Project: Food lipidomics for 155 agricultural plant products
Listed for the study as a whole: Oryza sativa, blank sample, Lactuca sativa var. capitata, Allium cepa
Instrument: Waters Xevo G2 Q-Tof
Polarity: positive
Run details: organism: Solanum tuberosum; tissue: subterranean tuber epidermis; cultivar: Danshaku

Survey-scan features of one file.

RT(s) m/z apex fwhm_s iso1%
600 137.108 2.9e2 1 -
601 691.511 3.4e2 2 -
601 427.381 2.9e2 2 -
601 155.116 3.0e2 3 -
602 188.960 8.7e2 5 -
602 125.108 2.9e2 3 -
602 219.171 3.2e2 3 -
602 427.389 2.9e2 1 -
602 114.092 2.7e2 1 -
602 673.683 3.4e2 2 -
602 171.147 4.8e2 6 -
603 692.708 3.7e2 2 -
603 111.092 2.8e2 4 -
603 139.122 5.0e2 1 -
603 674.695 3.8e2 2 -
603 1059.014 3.6e2 2 -
603 912.859 2.7e2 3 -
603 183.101 4.8e2 1 -
603 199.169 4.8e2 5 -
604 139.119 4.1e2 2 -
604 167.036 4.1e2 2 -
604 183.155 5.9e2 3 -
604 958.870 3.7e2 3 -
604 338.338 2.6e2 2 -
604 427.382 6.0e2 3 -
604 129.102 2.8e2 3 -
604 137.108 2.5e2 3 -
605 392.287 5.2e2 1 -
605 199.173 3.3e2 2 -
605 392.290 4.2e2 2 -
606 171.150 4.9e2 1 -
606 1060.013 5.7e2 2 -
606 158.152 2.4e2 2 -
606 1148.895 4.9e2 1 -
606 142.125 3.8e2 4 -
606 984.890 5.6e2 4 -
606 690.720 5.1e2 1 -
606 183.148 3.7e2 1 -
606 156.141 2.6e2 8 -
607 188.957 8.2e2 3 -
607 301.212 6.3e2 2 -
607 450.359 5.9e2 2 -
607 219.177 2.9e2 2 -
607 985.892 6.7e2 1 -
608 207.155 3.1e2 2 -
608 1026.919 2.5e2 3 -
608 167.040 2.5e2 2 -
608 251.131 3.5e2 2 -
609 946.867 3.5e2 5 -
609 155.120 3.2e2 6 -
610 167.036 4.5e2 4 -
610 139.124 5.6e2 3 -
610 195.119 3.5e2 2 -
611 149.929 7.9e2 4 -
611 125.107 3.2e2 2 -
611 111.090 2.5e2 2 -
611 167.032 4.1e2 4 -
611 714.499 4.8e2 1 -
612 171.151 4.3e2 5 -
612 137.109 3.8e2 2 -
612 909.862 2.9e2 2 -
612 169.132 9.2e2 5 -
613 427.373 3.5e2 2 -
613 129.102 3.1e2 2 -
613 309.227 2.8e2 2 -
613 149.933 7.6e2 3 -
613 147.935 6.3e2 2 -
613 301.216 4.1e2 4 -
613 908.885 2.9e2 3 -
613 219.176 3.0e2 3 -
613 207.156 2.6e2 2 -
614 167.035 3.9e2 2 -
614 338.345 3.7e2 2 -
614 158.152 3.5e2 2 -
614 137.104 3.4e2 2 -
614 977.922 3.3e2 1 -
614 1207.044 3.1e2 2 -
614 716.743 3.0e2 3 -
614 716.729 5.9e2 2 -
614 248.167 3.1e2 2 -
614 199.168 2.6e2 2 -
614 1577.414 4.0e2 1 -
614 977.888 3.7e2 1 -
615 171.156 5.3e2 2 -
615 207.162 2.5e2 2 -
615 279.158 3.4e2 4 -
615 169.135 9.8e2 8 -
615 128.108 5.7e2 2 -
615 716.716 4.0e2 2 -
616 125.108 3.2e2 2 -
616 973.867 3.1e2 2 -
616 190.958 8.8e2 8 -
616 169.132 6.9e2 2 -
616 139.125 3.5e2 2 -
616 714.497 3.1e2 2 -
616 301.216 2.9e2 2 -
617 114.092 3.2e2 5 -
617 157.135 4.7e2 3 -
617 156.138 2.6e2 1 -
617 129.102 2.6e2 2 -
